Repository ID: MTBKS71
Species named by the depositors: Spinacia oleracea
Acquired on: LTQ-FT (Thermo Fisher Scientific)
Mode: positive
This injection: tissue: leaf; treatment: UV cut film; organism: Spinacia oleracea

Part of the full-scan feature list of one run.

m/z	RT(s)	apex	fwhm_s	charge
657.168	1194	3.0e4	8	-
642.792	1196	6.5e4	9	-
643.065	1196	6.2e4	11	-
642.974	1196	5.5e4	13	-
707.371	1196	4.9e4	13	-
706.971	1196	4.8e4	13	2
642.700	1196	3.6e4	13	-
614.238	1196	3.3e4	13	-
691.021	1196	3.3e4	15	-
707.171	1197	1.1e5	13	-
707.071	1197	9.0e4	9	-
707.271	1197	7.3e4	11	-
643.156	1197	7.3e4	9	-
785.633	1197	6.5e4	10	-
883.587	1197	6.4e4	11	-
883.713	1197	6.1e4	9	-
642.883	1197	6.0e4	15	-
785.521	1197	5.5e4	15	3
785.411	1197	4.3e4	17	3
613.272	1197	4.1e4	8	-
614.256	1197	3.5e4	41	-
691.035	1197	3.4e4	32	-
883.836	1197	3.4e4	13	-
1000.373	1199	4.5e5	8	3
589.476	1199	6.4e4	8	-
461.166	1201	5.5e4	10	-
995.268	1203	1.8e5	8	1
1127.314	1203	3.4e4	10	1
387.202	1207	6.1e4	10	-
494.217	1207	3.1e4	10	-
706.638	1209	1.1e5	17	-
713.230	1209	9.7e4	8	1
647.835	1209	8.3e4	17	-
777.301	1209	7.9e4	17	-
647.584	1209	7.7e4	11	3
374.145	1209	4.3e4	8	-
776.799	1209	3.3e4	15	-
738.829	1209	3.0e4	13	-
1141.328	1211	2.4e5	8	1
647.668	1211	1.2e5	11	-
706.547	1211	1.2e5	17	-
706.729	1211	1.1e5	15	-
706.455	1211	9.4e4	17	-
706.364	1211	7.5e4	13	-
706.820	1211	4.9e4	17	1
706.273	1211	4.4e4	13	-
598.002	1211	3.4e4	9	-
863.663	1211	3.3e4	10	-
777.000	1213	1.2e5	15	2
777.100	1213	1.1e5	13	-
863.221	1213	6.6e4	15	-
648.086	1213	4.9e4	11	-
647.501	1213	4.0e4	13	2
706.911	1213	3.9e4	17	1
971.125	1213	3.4e4	15	-
707.093	1213	3.1e4	8	-
971.250	1213	3.0e4	21	-
777.200	1215	1.1e5	15	-
647.752	1215	1.1e5	15	-
776.900	1215	9.6e4	15	2
1005.714	1215	7.3e4	5	3
863.111	1215	3.5e4	17	3
862.998	1215	3.1e4	15	3
235.181	1217	1.4e5	38	-
863.557	1217	4.3e4	19	-
598.079	1217	4.0e4	15	-
563.234	1220	4.2e5	7	1
580.261	1220	3.4e4	7	1
1009.285	1222	4.9e4	7	1
235.181	1224	1.3e5	7	-
906.384	1226	3.3e4	9	2
1127.313	1226	3.1e4	9	1
906.635	1227	3.7e4	7	2
503.250	1231	5.9e4	9	-
1171.337	1233	6.4e4	7	1
380.033	1233	5.3e4	461	1
235.181	1235	1.3e5	11	1
773.215	1238	2.8e5	7	1
696.309	1238	5.1e4	7	1
803.197	1244	1.2e5	12	1
589.193	1244	6.4e4	10	1
803.223	1246	4.7e6	8	1
235.181	1246	1.5e5	29	1
431.192	1246	1.2e5	10	1
593.246	1246	1.2e5	10	1
610.273	1246	7.8e4	10	1
671.184	1246	7.5e4	8	-
691.036	1246	3.3e4	16	-
657.167	1250	5.3e5	8	1
607.203	1254	9.3e4	10	1
981.877	1258	3.8e4	11	-
924.298	1258	3.7e4	11	-
569.322	1260	1.0e5	7	2
1122.073	1260	5.0e4	9	-
1122.358	1260	4.9e4	7	-
1047.336	1260	4.8e4	9	-
1122.148	1260	4.7e4	7	-
924.413	1260	4.7e4	9	-
982.188	1260	4.2e4	7	-
540.613	1260	3.5e4	36	1
1047.670	1260	3.3e4	13	-
1122.285	1260	3.3e4	7	-
1122.003	1260	3.1e4	13	2
1009.284	1262	4.3e5	7	1
1122.214	1262	4.5e4	9	-
982.002	1262	4.3e4	9	1
982.254	1262	3.5e4	9	-
1047.606	1262	3.5e4	11	1
1047.270	1263	4.1e4	9	-
607.203	1267	1.2e5	11	1
445.135	1267	3.1e4	9	1
1119.730	1267	3.1e4	75	-
642.241	1267	3.0e4	9	1
751.246	1269	1.5e5	7	1
651.251	1271	6.2e4	9	1
633.240	1271	5.2e4	7	1
467.159	1274	4.0e4	9	-
681.261	1280	1.4e5	9	1
519.208	1280	5.3e4	9	1
698.288	1280	4.0e4	9	1
935.247	1285	5.0e5	8	1
965.258	1295	4.6e5	8	1
425.093	1295	4.9e4	10	-
666.262	1295	4.3e4	8	1
631.225	1295	3.6e4	8	1
633.240	1299	2.0e5	10	1
668.277	1299	3.2e4	10	-
935.245	1303	9.7e5	8	1
451.218	1303	1.6e5	8	1
289.165	1303	6.1e4	8	-
468.245	1303	5.5e4	8	-
649.235	1305	8.4e4	10	1
627.157	1307	3.5e4	8	-
540.613	1311	3.6e4	62	3
965.255	1319	2.9e6	8	1
837.247	1321	1.8e5	8	1
235.181	1321	1.7e5	16	1
969.179	1321	1.4e5	10	2
968.928	1321	6.6e4	10	-
671.183	1323	1.4e6	8	1
969.429	1323	1.6e5	8	2
593.246	1325	6.6e4	10	-
958.677	1325	4.2e4	8	-
610.273	1325	3.3e4	12	-
958.428	1325	3.3e4	12	2
691.027	1325	3.2e4	16	-
649.235	1327	1.4e6	8	1
666.262	1327	2.6e5	8	1
1297.464	1327	8.0e4	8	1
473.203	1327	7.1e4	8	1
295.093	1327	3.8e4	12	1
1257.512	1327	3.1e4	10	1
943.323	1327	3.0e4	8	1
1314.493	1327	2.9e4	8	-
937.169	1331	4.0e4	8	2
937.419	1331	3.3e4	8	-
1118.727	1333	6.1e4	149	-
610.285	1334	1.2e5	721	-
926.417	1334	3.0e4	7	-
350.117	1334	2.9e4	92	1
949.262	1338	2.6e5	7	1
481.317	1344	3.9e5	10	1
979.274	1344	2.6e5	8	1
445.295	1344	1.6e5	10	1
463.306	1344	1.1e5	8	1
681.261	1344	7.3e4	8	1
961.628	1344	3.9e4	6	-
637.214	1344	3.6e4	10	1
1009.285	1344	3.4e4	8	1
519.208	1344	3.0e4	8	-
949.261	1352	6.1e5	8	1
757.184	1359	4.9e4	8	1
979.270	1365	2.7e6	8	1
996.301	1365	4.8e4	10	1
847.231	1365	3.2e4	8	-
841.353	1371	5.4e4	6	-
495.114	1375	3.7e4	9	-
252.087	1378	4.6e4	7	1
609.219	1378	3.8e4	7	-
803.204	1380	2.6e5	13	1
455.192	1380	1.0e5	7	1
490.229	1380	3.8e4	7	1
457.207	1384	1.8e5	7	1
492.245	1384	5.0e4	7	1
965.259	1384	3.3e4	7	-
425.093	1390	5.4e4	7	-
633.240	1390	5.0e4	15	1
650.267	1390	3.9e4	9	1
833.214	1393	1.0e6	10	1
649.235	1393	4.0e4	9	1
1091.495	1393	3.7e4	8	1
839.337	1399	3.9e4	7	1
350.117	1399	3.0e4	46	1
540.948	1404	3.7e4	123	-
589.192	1406	5.0e5	8	1
1281.578	1406	1.8e5	8	1
624.230	1406	7.2e4	8	1
979.274	1408	6.5e4	8	1
1083.358	1408	4.8e4	8	1
235.181	1414	1.5e5	27	1
